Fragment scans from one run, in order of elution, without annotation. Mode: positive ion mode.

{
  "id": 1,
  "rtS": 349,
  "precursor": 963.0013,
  "peak_list": {"733.821": 5,"733.314": 6,"509.139": 6,"508.128": 12,"507.134": 100,"500.746": 8,"500.246": 9,"491.241": 12,"445.134": 5,"441.373": 15,"423.360": 20,"217.117": 8,"163.059": 7,"147.066": 13,"129.053": 13,"86.098": 6}
}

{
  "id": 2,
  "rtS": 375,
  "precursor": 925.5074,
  "peak_list": {"599.394": 6,"581.384": 3,"567.405": 7,"441.372": 3,"425.371": 5,"424.367": 33,"423.363": 100,"406.356": 8,"405.353": 23,"365.322": 6,"217.196": 9,"205.159": 4,"203.180": 8,"201.164": 6,"191.179": 4,"189.164": 4,"177.164": 4,"163.060": 8,"159.029": 5,"145.050": 29,"141.019": 16,"127.039": 12}
}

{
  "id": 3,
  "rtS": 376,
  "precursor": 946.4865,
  "peak_list": {"946.486": 100,"845.455": 1,"836.417": 2,"835.418": 3,"833.372": 1,"817.406": 1,"424.373": 2,"423.362": 4,"379.085": 2,"362.077": 3,"361.074": 30,"344.064": 1,"343.066": 3,"299.072": 1,"281.066": 1,"269.061": 1,"217.158": 1,"203.177": 1,"145.050": 4,"127.037": 2}
}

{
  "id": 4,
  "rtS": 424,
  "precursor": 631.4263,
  "peak_list": {"595.407": 4,"371.211": 4,"354.202": 13,"353.201": 78,"337.194": 4,"336.193": 21,"335.190": 100,"318.183": 3,"317.180": 23}
}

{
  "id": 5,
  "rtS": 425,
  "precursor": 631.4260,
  "peak_list": {"595.414": 4,"355.202": 4,"354.203": 16,"353.201": 87,"337.195": 5,"336.196": 16,"335.190": 100,"318.186": 3,"317.179": 22}
}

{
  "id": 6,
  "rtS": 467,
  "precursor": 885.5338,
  "peak_list": {"608.501": 11,"607.496": 32,"591.491": 4,"590.489": 15,"589.483": 36,"508.411": 7,"507.407": 18,"469.378": 4,"468.378": 31,"467.374": 100,"351.255": 5,"313.273": 11,"283.020": 6,"277.217": 8,"239.240": 5}
}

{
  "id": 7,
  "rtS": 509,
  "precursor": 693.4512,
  "peak_list": {"693.450": 90,"675.441": 4,"613.484": 6,"597.479": 8,"596.474": 41,"595.475": 100,"540.448": 6,"539.447": 15,"522.439": 8,"521.435": 17,"409.350": 6,"395.324": 3,"184.072": 4}
}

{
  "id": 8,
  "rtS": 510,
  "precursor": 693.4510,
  "peak_list": {"693.451": 98,"690.480": 5,"675.431": 4,"614.488": 6,"613.482": 12,"597.486": 10,"596.480": 42,"595.475": 100,"541.459": 4,"540.449": 8,"539.443": 17,"522.437": 9,"521.440": 17,"503.422": 5,"395.339": 3,"341.291": 3,"184.073": 24,"173.133": 4,"155.010": 3}
}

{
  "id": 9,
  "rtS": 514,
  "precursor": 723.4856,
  "peak_list": {"608.508": 8,"607.486": 18,"591.495": 8,"590.486": 24,"589.485": 44,"509.407": 6,"508.409": 36,"507.407": 100,"468.379": 27,"467.376": 86,"351.250": 7,"337.210": 9,"313.274": 13,"283.019": 13,"277.214": 21,"269.175": 8,"259.204": 5,"239.237": 11,"229.145": 8,"195.138": 7,"155.009": 11,"149.133": 7}
}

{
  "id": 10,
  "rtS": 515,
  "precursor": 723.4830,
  "peak_list": {"723.475": 6,"608.498": 8,"607.495": 24,"590.492": 18,"589.484": 46,"508.411": 25,"507.404": 66,"469.382": 8,"468.377": 28,"467.376": 100,"441.259": 5,"393.245": 9,"351.251": 11,"337.208": 8,"313.274": 20,"277.217": 28,"239.238": 8,"229.143": 12,"195.138": 7,"184.076": 7,"155.012": 7,"109.104": 8}
}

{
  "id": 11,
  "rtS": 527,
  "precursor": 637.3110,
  "peak_list": {"637.308": 36,"635.438": 5,"634.931": 5,"634.425": 9,"583.253": 10,"582.248": 39,"581.242": 100,"526.187": 14,"525.182": 44,"469.125": 7,"394.088": 5,"393.088": 44,"337.029": 30,"239.042": 6,"147.117": 13}
}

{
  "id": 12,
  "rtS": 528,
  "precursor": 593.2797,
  "peak_list": {"593.276": 100,"591.710": 4,"591.373": 6,"590.385": 3,"564.239": 3,"534.264": 7,"533.257": 14,"505.227": 3,"462.236": 3,"117.095": 3}
}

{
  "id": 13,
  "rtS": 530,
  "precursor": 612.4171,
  "peak_list": {"612.413": 100}
}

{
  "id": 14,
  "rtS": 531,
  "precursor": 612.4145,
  "peak_list": {"612.414": 100,"511.397": 4,"283.257": 4}
}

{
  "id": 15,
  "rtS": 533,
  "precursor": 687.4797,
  "peak_list": {"687.485": 100,"685.946": 5,"685.467": 30,"684.440": 7,"589.493": 4,"335.223": 13}
}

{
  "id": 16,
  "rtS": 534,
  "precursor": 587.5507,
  "peak_list": {"587.551": 100,"558.019": 3}
}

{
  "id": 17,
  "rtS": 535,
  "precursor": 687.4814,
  "peak_list": {"687.483": 100,"685.959": 4,"685.464": 40,"685.357": 3,"684.442": 4,"391.241": 3,"335.221": 8}
}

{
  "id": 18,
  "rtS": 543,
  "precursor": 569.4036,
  "peak_list": {"569.404": 100,"567.027": 9,"566.698": 9,"311.343": 4,"311.314": 8,"310.313": 11,"299.306": 4,"283.284": 12,"282.281": 17}
}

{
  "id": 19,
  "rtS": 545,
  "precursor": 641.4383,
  "peak_list": {"641.438": 100,"597.422": 4,"184.077": 4}
}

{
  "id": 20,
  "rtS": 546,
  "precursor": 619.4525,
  "peak_list": {"558.018": 36,"541.011": 11,"540.008": 100,"494.003": 4,"478.993": 4,"477.991": 39,"475.995": 22,"457.985": 6,"455.989": 17,"415.974": 15,"413.979": 11,"393.972": 17,"373.967": 5,"353.957": 5,"351.961": 6,"333.949": 4,"331.955": 13,"329.960": 4,"291.940": 4,"290.928": 3,"289.947": 6,"269.937": 4}
}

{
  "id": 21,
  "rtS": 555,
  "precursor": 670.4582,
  "peak_list": {"670.457": 100,"667.462": 4,"184.077": 4}
}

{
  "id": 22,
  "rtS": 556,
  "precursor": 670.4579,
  "peak_list": {"670.459": 100,"668.455": 4,"667.459": 5,"365.114": 3,"184.072": 3}
}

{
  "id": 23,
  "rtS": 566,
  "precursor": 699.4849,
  "peak_list": {"699.480": 100,"602.523": 4,"601.522": 17,"365.107": 4,"175.133": 3}
}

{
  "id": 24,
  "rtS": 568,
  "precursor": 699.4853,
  "peak_list": {"699.479": 100,"603.532": 5,"602.533": 3,"601.520": 14,"599.513": 5,"365.111": 3,"184.074": 6,"117.091": 3}
}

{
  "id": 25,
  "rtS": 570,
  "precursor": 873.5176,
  "peak_list": {"873.515": 4,"857.503": 7,"856.510": 29,"855.501": 48,"615.500": 4,"614.490": 3,"613.491": 5,"596.479": 4,"595.475": 11,"574.499": 7,"573.490": 13,"284.025": 6,"283.021": 100}
}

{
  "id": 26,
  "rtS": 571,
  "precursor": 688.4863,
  "peak_list": {"688.489": 100,"686.953": 5,"686.462": 11,"685.461": 15,"684.967": 8,"621.417": 5,"505.341": 5,"391.246": 15,"389.239": 5,"365.113": 5,"336.227": 7,"335.222": 34,"319.235": 5,"117.091": 9}
}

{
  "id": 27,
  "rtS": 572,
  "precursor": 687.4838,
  "peak_list": {"687.486": 100,"685.472": 7,"684.959": 3,"684.454": 4,"677.448": 3,"669.088": 3,"391.247": 5,"353.232": 2,"336.228": 2,"335.223": 9,"156.097": 2,"117.095": 3,"115.076": 5}
}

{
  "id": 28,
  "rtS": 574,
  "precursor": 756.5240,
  "peak_list": {"617.510": 4,"616.506": 22,"615.502": 49,"600.511": 6,"599.508": 13,"598.495": 10,"597.491": 26,"515.416": 6,"337.277": 12,"335.261": 6,"317.251": 4,"306.280": 6,"279.233": 7,"263.239": 4,"261.223": 6,"185.077": 4,"184.075": 100,"149.135": 3,"147.117": 3}
}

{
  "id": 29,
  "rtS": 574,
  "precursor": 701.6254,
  "peak_list": {"699.489": 3,"698.469": 4,"667.610": 4,"666.607": 18,"665.603": 36,"402.359": 15,"401.356": 51,"386.336": 3,"385.332": 30,"384.329": 100,"367.302": 3,"355.302": 9,"131.087": 3}
}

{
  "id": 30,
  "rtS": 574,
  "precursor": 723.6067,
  "peak_list": {"723.606": 100,"723.488": 1,"723.144": 1,"722.805": 1}
}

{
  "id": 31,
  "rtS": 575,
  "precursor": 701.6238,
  "peak_list": {"666.606": 11,"665.603": 26,"402.359": 11,"401.356": 42,"386.337": 4,"385.332": 28,"384.330": 100,"355.303": 9,"131.086": 4,"105.072": 3}
}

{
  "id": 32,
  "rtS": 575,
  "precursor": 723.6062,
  "peak_list": {"723.607": 100,"723.149": 1,"722.810": 1}
}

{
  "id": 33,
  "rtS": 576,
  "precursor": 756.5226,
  "peak_list": {"616.506": 11,"615.502": 23,"599.507": 5,"598.496": 5,"597.492": 12,"515.415": 3,"337.276": 4,"279.234": 4,"185.078": 5,"184.075": 100}
}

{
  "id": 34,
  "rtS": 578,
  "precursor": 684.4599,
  "peak_list": {"684.456": 17,"681.659": 5,"664.650": 6,"663.646": 7,"647.645": 10,"646.637": 50,"645.636": 78,"383.395": 3,"382.390": 27,"381.388": 100,"365.367": 5,"364.359": 20,"100.113": 8}
}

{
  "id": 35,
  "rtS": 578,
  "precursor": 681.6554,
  "peak_list": {"679.118": 3,"664.647": 3,"663.645": 7,"647.641": 8,"646.638": 37,"645.634": 75,"383.392": 4,"382.390": 31,"381.387": 100,"365.364": 6,"364.361": 21,"100.113": 9}
}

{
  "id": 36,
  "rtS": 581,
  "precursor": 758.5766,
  "peak_list": {"758.577": 11,"616.507": 8,"615.503": 18,"599.508": 4,"597.492": 6,"185.078": 6,"184.075": 100}
}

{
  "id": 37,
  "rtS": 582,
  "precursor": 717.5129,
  "peak_list": {"714.483": 7,"713.986": 5,"679.470": 4,"601.535": 7,"578.527": 20,"577.522": 64,"576.514": 33,"575.508": 100,"574.499": 5,"573.495": 11,"447.293": 8,"445.282": 5,"339.290": 4,"337.272": 4,"313.277": 5,"306.282": 6,"282.282": 5,"263.240": 4,"239.237": 5,"117.097": 4,"115.075": 5,"109.102": 5}
}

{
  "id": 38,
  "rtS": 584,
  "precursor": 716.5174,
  "peak_list": {"714.530": 15,"714.482": 16,"713.982": 22,"713.803": 5,"713.477": 49,"713.134": 11,"578.525": 13,"577.522": 62,"576.511": 53,"575.509": 100,"574.496": 10,"573.497": 8,"503.322": 5,"445.284": 9,"398.310": 8,"306.284": 9,"263.241": 13,"239.233": 7,"184.074": 6,"123.119": 6,"117.089": 6,"115.075": 13}
}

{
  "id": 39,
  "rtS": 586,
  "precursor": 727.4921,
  "peak_list": {"727.490": 100,"725.610": 5,"725.525": 6,"725.447": 4,"724.602": 8,"630.489": 6,"629.477": 13,"590.496": 9,"589.486": 34,"320.262": 6,"277.218": 22,"233.180": 4,"184.075": 7,"151.114": 4,"95.090": 5}
}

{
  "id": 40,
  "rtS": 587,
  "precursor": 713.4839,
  "peak_list": {"713.481": 100,"690.483": 4,"613.487": 4,"577.520": 16,"576.511": 21,"575.509": 66,"573.493": 5,"263.239": 4,"239.238": 3,"184.075": 10,"117.093": 4,"115.076": 4,"109.100": 3}
}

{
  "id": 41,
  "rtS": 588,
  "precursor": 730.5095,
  "peak_list": {"728.997": 5,"728.498": 16,"728.154": 10,"727.999": 20,"727.821": 16,"727.480": 26,"726.997": 6,"631.496": 8,"630.486": 10,"629.484": 14,"591.494": 10,"590.489": 36,"589.488": 100,"351.257": 15,"320.261": 8,"313.274": 8,"278.221": 10,"277.218": 72,"249.224": 7,"184.073": 11,"161.131": 6,"151.113": 16}
}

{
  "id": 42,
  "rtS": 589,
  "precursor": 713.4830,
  "peak_list": {"713.478": 100,"615.503": 4,"577.525": 16,"576.513": 13,"575.509": 64,"445.282": 4,"306.283": 4,"282.281": 6,"263.241": 5,"184.075": 5,"175.135": 4,"157.102": 4,"149.138": 4,"123.116": 4,"115.077": 4,"87.045": 4}
}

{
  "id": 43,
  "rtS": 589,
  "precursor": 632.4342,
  "peak_list": {"632.435": 100,"630.415": 4,"630.081": 8,"629.748": 15,"629.414": 11,"365.111": 3}
}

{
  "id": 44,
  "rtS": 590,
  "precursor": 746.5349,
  "peak_list": {"743.470": 4,"742.998": 4,"679.463": 3,"605.546": 7,"604.544": 38,"603.541": 100,"603.456": 3,"602.523": 7,"571.471": 4,"339.294": 4,"309.282": 9,"308.296": 5,"265.253": 11,"184.077": 6,"175.134": 10,"149.133": 3,"117.092": 6,"115.077": 4}
}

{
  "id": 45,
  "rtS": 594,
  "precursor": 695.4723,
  "peak_list": {"695.470": 26,"693.784": 13,"693.533": 16,"693.456": 27,"693.121": 23,"692.785": 19,"601.526": 14,"599.503": 10,"598.496": 39,"597.494": 100,"542.470": 8,"541.464": 9,"523.452": 14,"516.481": 12,"337.274": 6,"335.260": 7,"263.256": 10,"262.256": 46,"250.258": 8,"245.231": 6,"233.225": 6,"133.101": 5}
}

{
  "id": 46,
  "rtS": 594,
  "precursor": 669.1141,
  "peak_list": {"669.117": 100,"667.480": 49,"575.516": 20,"333.206": 24,"317.211": 34,"312.304": 17,"311.300": 19,"283.264": 22,"236.234": 22,"157.123": 17,"133.087": 17,"101.062": 31}
}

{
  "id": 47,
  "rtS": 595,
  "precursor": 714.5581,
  "peak_list": {"696.546": 6,"535.496": 6,"534.493": 16,"518.496": 6,"517.485": 9,"516.482": 21,"504.480": 5,"280.266": 14,"272.261": 6,"263.258": 21,"262.255": 100,"250.255": 11,"245.230": 4,"233.229": 4}
}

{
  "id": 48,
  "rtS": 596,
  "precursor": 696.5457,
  "peak_list": {"694.539": 5,"693.529": 9,"693.460": 7,"693.118": 8,"601.524": 9,"599.499": 9,"598.499": 29,"597.493": 78,"557.462": 7,"541.465": 6,"534.494": 6,"523.454": 6,"518.502": 8,"517.489": 5,"516.481": 19,"337.276": 5,"280.267": 12,"272.260": 6,"263.260": 17,"262.256": 100,"261.225": 8,"250.255": 11}
}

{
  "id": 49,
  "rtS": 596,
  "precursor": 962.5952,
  "peak_list": {"962.597": 100,"822.562": 5,"821.558": 7,"820.552": 19,"761.485": 5,"737.543": 6,"736.541": 15,"683.369": 9,"637.483": 8,"184.073": 8}
}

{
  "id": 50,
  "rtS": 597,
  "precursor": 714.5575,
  "peak_list": {"696.548": 5,"575.509": 3,"535.496": 6,"534.493": 13,"518.496": 5,"517.485": 8,"516.482": 20,"504.482": 5,"280.266": 12,"272.261": 4,"263.259": 21,"262.256": 100,"250.256": 10,"245.228": 3,"233.229": 3}
}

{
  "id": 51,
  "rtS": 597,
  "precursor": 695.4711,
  "peak_list": {"695.470": 17,"693.535": 12,"693.452": 7,"693.118": 7,"692.786": 6,"601.522": 12,"599.502": 14,"598.495": 37,"597.494": 100,"557.462": 7,"541.463": 11,"523.454": 9,"518.494": 6,"517.487": 9,"516.486": 15,"280.265": 7,"263.259": 8,"262.254": 64,"261.223": 8,"245.229": 6,"175.147": 5,"101.061": 5}
}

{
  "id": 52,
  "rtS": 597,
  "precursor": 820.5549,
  "peak_list": {"820.554": 59,"818.636": 5,"818.588": 11,"816.553": 3,"764.492": 4,"763.490": 12,"762.483": 24,"761.477": 47,"737.549": 4,"736.545": 3,"640.510": 5,"639.492": 17,"638.489": 45,"637.483": 100,"481.238": 4,"337.279": 4,"185.079": 7,"184.075": 51,"146.983": 12,"86.098": 12}
}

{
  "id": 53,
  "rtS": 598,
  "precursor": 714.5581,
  "peak_list": {"697.550": 3,"696.547": 6,"535.496": 6,"534.493": 16,"518.496": 6,"517.486": 8,"516.483": 22,"504.483": 5,"280.266": 14,"272.261": 6,"263.259": 20,"262.255": 100,"250.256": 11,"245.229": 5,"233.229": 4}
}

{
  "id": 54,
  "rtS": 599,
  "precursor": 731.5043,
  "peak_list": {"729.548": 13,"728.539": 23,"717.446": 17,"619.477": 36,"597.494": 11,"592.510": 24,"591.504": 100,"589.495": 12,"575.507": 24,"573.493": 67,"491.406": 9,"412.363": 16,"401.352": 11,"384.326": 16,"353.272": 12,"335.259": 15,"313.276": 21,"279.233": 12,"261.224": 16,"239.240": 11,"184.075": 11,"115.079": 8}
}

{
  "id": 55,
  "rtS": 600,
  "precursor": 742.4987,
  "peak_list": {"742.500": 100,"740.538": 4,"739.541": 9,"605.550": 6,"604.546": 21,"603.540": 58,"602.524": 6,"601.526": 15,"339.286": 4,"308.294": 11,"265.254": 10,"247.243": 6,"175.138": 3,"115.076": 4,"95.089": 4}
}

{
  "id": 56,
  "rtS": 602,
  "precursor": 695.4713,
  "peak_list": {"695.468": 26,"693.452": 4,"693.124": 3,"692.788": 5,"602.530": 4,"601.520": 12,"600.508": 4,"599.502": 14,"598.501": 39,"597.492": 100,"575.516": 4,"542.461": 4,"541.464": 11,"524.464": 5,"523.455": 8,"505.440": 6,"337.281": 5,"335.258": 3,"263.235": 4,"261.223": 7,"245.227": 4,"155.012": 3}
}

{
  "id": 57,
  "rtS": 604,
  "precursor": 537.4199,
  "peak_list": {"537.417": 100,"535.403": 4,"283.285": 2,"282.281": 14,"281.301": 2,"255.158": 6}
}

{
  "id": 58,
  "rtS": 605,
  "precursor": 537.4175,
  "peak_list": {"537.419": 100,"535.402": 14,"299.313": 3,"283.286": 4,"282.282": 18,"281.307": 3,"256.165": 5,"255.160": 8,"203.052": 4}
}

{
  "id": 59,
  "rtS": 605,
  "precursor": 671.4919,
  "peak_list": {"671.494": 100,"669.950": 3,"669.444": 5,"668.936": 2,"668.469": 5,"668.424": 3,"668.096": 2,"575.505": 4,"571.472": 3,"375.253": 3,"365.113": 3,"319.228": 7,"311.296": 3,"184.074": 2}
}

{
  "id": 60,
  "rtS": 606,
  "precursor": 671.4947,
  "peak_list": {"671.493": 100,"669.990": 2,"669.458": 7,"668.776": 3,"668.444": 7,"668.109": 4,"576.503": 2,"575.509": 9,"376.254": 2,"375.256": 3,"333.244": 3,"320.229": 2,"319.228": 6,"241.196": 3,"184.073": 3,"161.133": 3,"101.069": 2}
}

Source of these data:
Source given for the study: food metagenome
Instrument: maXis
Extract: ethanol extraction
Material: strawberry protein shake
Method: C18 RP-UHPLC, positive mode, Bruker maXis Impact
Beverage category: complex
Dataset: GFOP beverage
Keywords: food, beverage
Repository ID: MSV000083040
